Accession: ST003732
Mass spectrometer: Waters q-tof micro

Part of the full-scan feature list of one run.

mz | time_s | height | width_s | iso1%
132.078 | 33 | 1.3e4 | 1 | -
232.155 | 34 | 1.6e4 | 2 | 16
104.107 | 34 | 4.0e4 | 2 | 7
246.170 | 34 | 3.4e4 | 3 | 15
153.139 | 34 | 1.6e4 | 2 | 10
123.056 | 35 | 5.0e4 | 2 | 9
114.092 | 36 | 1.9e4 | 2 | -
372.244 | 38 | 4.1e4 | 3 | 31
171.150 | 39 | 1.6e4 | 3 | 12
384.773 | 42 | 1.8e4 | 3 | 52
149.024 | 54 | 2.5e4 | 4 | 11
398.327 | 55 | 1.3e4 | 4 | 25
326.379 | 62 | 1.6e4 | 3 | 27
242.285 | 63 | 1.9e4 | 3 | 18
400.343 | 67 | 4.0e4 | 3 | 27
426.359 | 69 | 4.3e4 | 3 | 28
496.340 | 71 | 2.8e4 | 3 | 29
522.355 | 73 | 1.4e4 | 3 | 30
637.306 | 73 | 4.8e4 | 3 | 36
682.362 | 73 | 2.6e4 | 3 | 35
675.262 | 73 | 1.7e4 | 5 | 35
654.332 | 74 | 1.8e4 | 3 | 34
270.316 | 82 | 1.8e4 | 3 | 23
563.418 | 85 | 1.3e6 | 3 | 29
184.074 | 85 | 1.4e5 | 2 | 6
1147.811 | 85 | 3.7e4 | 3 | 70
1125.830 | 85 | 2.0e4 | 2 | 63
585.399 | 85 | 1.1e5 | 4 | 32
601.374 | 86 | 3.2e4 | 6 | -
524.371 | 94 | 2.1e4 | 4 | 30
228.196 | 97 | 1.8e4 | 3 | 17
424.282 | 97 | 1.3e4 | 5 | 25
228.196 | 104 | 1.4e4 | 3 | 16
538.388 | 109 | 2.4e4 | 3 | 38
391.286 | 133 | 3.8e4 | 2 | 24
149.024 | 133 | 9.7e4 | 3 | 9
429.241 | 133 | 4.1e4 | 3 | 27
391.285 | 133 | 3.5e4 | 3 | 26
803.545 | 133 | 1.4e4 | 3 | 53
167.034 | 133 | 1.4e4 | 3 | -
413.267 | 133 | 5.7e4 | 4 | 26
401.342 | 136 | 1.9e4 | 3 | 36
393.298 | 137 | 2.6e4 | 3 | 23
955.572 | 148 | 1.8e4 | 4 | 60
675.677 | 163 | 3.9e4 | 2 | 50
338.343 | 163 | 2.6e5 | 3 | 23
321.316 | 163 | 2.6e4 | 3 | 27
360.325 | 163 | 1.8e4 | 3 | 27
650.477 | 175 | 1.3e4 | 3 | -
750.565 | 179 | 3.7e4 | 3 | 46
748.550 | 181 | 1.4e4 | 3 | 45
776.581 | 183 | 4.3e4 | 3 | 43
878.570 | 193 | 1.6e4 | 3 | 57
792.576 | 194 | 1.6e4 | 3 | 45
636.496 | 197 | 2.8e4 | 3 | 38
680.522 | 198 | 1.3e4 | 3 | 38
750.566 | 202 | 5.2e4 | 3 | 47
702.509 | 204 | 1.6e4 | 4 | 41
778.540 | 204 | 3.5e4 | 3 | 47
854.571 | 205 | 6.9e4 | 3 | 58
880.587 | 206 | 3.0e4 | 3 | 55
804.555 | 207 | 1.0e5 | 5 | 51
728.523 | 207 | 3.7e4 | 4 | 47
826.538 | 207 | 1.6e4 | 4 | 47
713.499 | 212 | 1.5e4 | 3 | 43
675.543 | 212 | 3.6e5 | 3 | 40
697.525 | 212 | 5.5e4 | 3 | 43
678.507 | 213 | 3.0e5 | 3 | 37
700.490 | 213 | 3.2e4 | 3 | 37
830.570 | 214 | 1.4e5 | 5 | 53
852.554 | 214 | 1.7e4 | 5 | 53
726.506 | 215 | 3.1e4 | 4 | 40
754.539 | 216 | 1.1e5 | 3 | 45
762.509 | 216 | 1.4e4 | 3 | 49
704.524 | 216 | 5.5e5 | 3 | 40
599.504 | 216 | 7.6e4 | 3 | 44
723.542 | 216 | 5.8e4 | 3 | 44
859.535 | 216 | 2.9e4 | 3 | 53
876.561 | 216 | 1.3e4 | 3 | -
701.560 | 216 | 9.2e5 | 3 | 41
184.074 | 216 | 1.8e4 | 4 | 7
651.533 | 217 | 1.3e4 | 5 | -
856.586 | 217 | 9.3e4 | 3 | 54
885.550 | 218 | 1.2e5 | 3 | 50
902.576 | 218 | 6.7e4 | 3 | 55
882.601 | 218 | 2.2e4 | 3 | 55
907.532 | 218 | 1.5e4 | 5 | 51
835.534 | 218 | 1.3e4 | 3 | 49
625.520 | 218 | 2.8e5 | 4 | 44
575.504 | 218 | 4.1e4 | 4 | 41
730.539 | 219 | 8.3e5 | 3 | 42
752.521 | 219 | 6.0e4 | 8 | 42
768.496 | 220 | 1.6e4 | 8 | -
792.554 | 223 | 2.2e4 | 3 | 50
788.526 | 224 | 1.5e4 | 5 | -
828.552 | 225 | 2.9e4 | 8 | 56
601.519 | 225 | 2.6e4 | 4 | 47
806.569 | 225 | 4.3e5 | 4 | 49
818.569 | 225 | 2.6e4 | 4 | 52
832.585 | 225 | 7.7e4 | 4 | 53
756.554 | 226 | 6.1e5 | 4 | 44
794.511 | 226 | 1.3e4 | 7 | 50
778.537 | 226 | 4.4e4 | 10 | 47
692.522 | 226 | 1.3e4 | 4 | 38
677.559 | 227 | 5.2e4 | 3 | 40
738.510 | 227 | 1.6e4 | 3 | 52
780.554 | 228 | 2.8e5 | 3 | 47
802.537 | 228 | 2.5e4 | 3 | 50
882.603 | 231 | 3.8e4 | 3 | 59
856.586 | 232 | 2.0e4 | 6 | -
711.542 | 232 | 3.2e4 | 3 | 45
689.559 | 232 | 3.8e5 | 3 | 41
692.523 | 232 | 1.5e5 | 3 | 40
887.566 | 233 | 1.6e4 | 5 | 57
782.570 | 233 | 4.5e5 | 5 | 47
627.535 | 233 | 3.9e4 | 4 | 44
859.606 | 233 | 1.7e4 | 3 | -
613.521 | 234 | 1.6e4 | 3 | 38
804.553 | 234 | 3.4e4 | 6 | 51
768.555 | 235 | 6.6e4 | 3 | 46
718.539 | 235 | 2.7e5 | 3 | 43
664.528 | 236 | 1.3e5 | 3 | 41
740.524 | 236 | 2.7e4 | 3 | 42
715.572 | 236 | 1.3e4 | 3 | 46
738.508 | 236 | 2.9e4 | 3 | 47
794.570 | 237 | 9.0e4 | 4 | 49
820.583 | 237 | 2.6e4 | 8 | 52
1194.820 | 237 | 9.0e4 | 2 | 81
744.554 | 237 | 2.3e5 | 9 | 45
740.552 | 238 | 3.4e4 | 2 | 48
703.575 | 238 | 1.3e5 | 3 | 46
764.525 | 238 | 5.7e4 | 6 | 49
766.563 | 239 | 5.8e4 | 3 | 45
691.548 | 239 | 2.1e4 | 5 | 38
840.556 | 240 | 1.7e4 | 2 | 54
716.559 | 240 | 4.9e4 | 3 | 48
651.534 | 240 | 2.9e4 | 3 | 48
911.565 | 240 | 1.5e4 | 3 | 54
933.546 | 240 | 1.4e4 | 2 | 53
369.352 | 240 | 3.6e4 | 5 | 28
828.551 | 241 | 1.1e5 | 3 | 51
854.568 | 241 | 5.4e4 | 5 | 53
740.525 | 241 | 3.0e4 | 7 | 50
806.570 | 241 | 1.9e6 | 3 | 48
806.857 | 241 | 2.3e4 | 1 | -
844.526 | 241 | 2.0e4 | 5 | 53
858.601 | 242 | 9.2e4 | 4 | 55
764.551 | 242 | 3.6e4 | 2 | 49
730.538 | 243 | 3.6e5 | 5 | 43
884.618 | 243 | 3.6e4 | 3 | 58
870.544 | 243 | 1.5e4 | 5 | 53
832.585 | 243 | 9.8e5 | 5 | 50
752.524 | 243 | 2.5e4 | 7 | -
653.549 | 243 | 2.3e4 | 6 | 47
601.520 | 244 | 2.5e4 | 3 | 45
722.513 | 244 | 1.6e4 | 5 | 43
766.568 | 244 | 1.7e4 | 1 | -
779.554 | 244 | 1.7e4 | 2 | 49
904.593 | 244 | 1.7e4 | 4 | -
736.587 | 244 | 1.4e4 | 2 | 39
770.570 | 244 | 1.5e5 | 4 | 48
627.535 | 245 | 8.5e4 | 3 | 46
887.566 | 245 | 3.2e4 | 4 | 52
804.556 | 245 | 2.8e4 | 6 | -
691.571 | 246 | 3.5e4 | 3 | 44
742.572 | 247 | 1.7e4 | 5 | 45
734.514 | 247 | 1.6e4 | 2 | 58
836.545 | 248 | 2.7e4 | 4 | -
788.556 | 248 | 1.4e4 | 3 | 47
766.571 | 249 | 1.7e5 | 2 | 48
792.584 | 249 | 5.7e4 | 3 | 46
577.520 | 249 | 4.8e4 | 4 | 39
837.550 | 249 | 2.5e4 | 4 | 46
754.537 | 249 | 1.5e4 | 5 | 37
764.524 | 250 | 1.7e5 | 2 | 47
603.535 | 250 | 4.7e4 | 8 | 46
728.522 | 250 | 2.6e4 | 3 | 43
863.567 | 250 | 1.8e4 | 6 | 46
790.539 | 250 | 1.9e5 | 3 | 50
913.581 | 250 | 1.3e4 | 3 | 61
653.551 | 250 | 2.7e4 | 3 | 51
909.550 | 250 | 1.4e4 | 3 | 44
627.536 | 250 | 4.4e5 | 3 | 43
887.566 | 250 | 2.0e5 | 3 | 49
904.592 | 250 | 1.0e5 | 3 | 51
706.540 | 251 | 2.5e6 | 3 | 39
706.812 | 251 | 4.7e4 | 2 | -
706.966 | 251 | 2.5e4 | 2 | -
703.576 | 252 | 4.0e6 | 3 | 46
703.845 | 252 | 1.1e5 | 2 | -
184.074 | 252 | 7.0e4 | 4 | 7
704.001 | 252 | 5.4e4 | 2 | 6
725.557 | 252 | 2.5e4 | 6 | 42
704.071 | 252 | 1.9e4 | 2 | -
704.211 | 252 | 1.5e4 | 2 | 23
782.570 | 253 | 1.2e6 | 3 | 46
722.513 | 253 | 3.9e4 | 3 | 50
732.555 | 254 | 3.8e6 | 9 | 49
732.830 | 254 | 1.1e5 | 3 | -
732.988 | 254 | 5.0e4 | 2 | 12
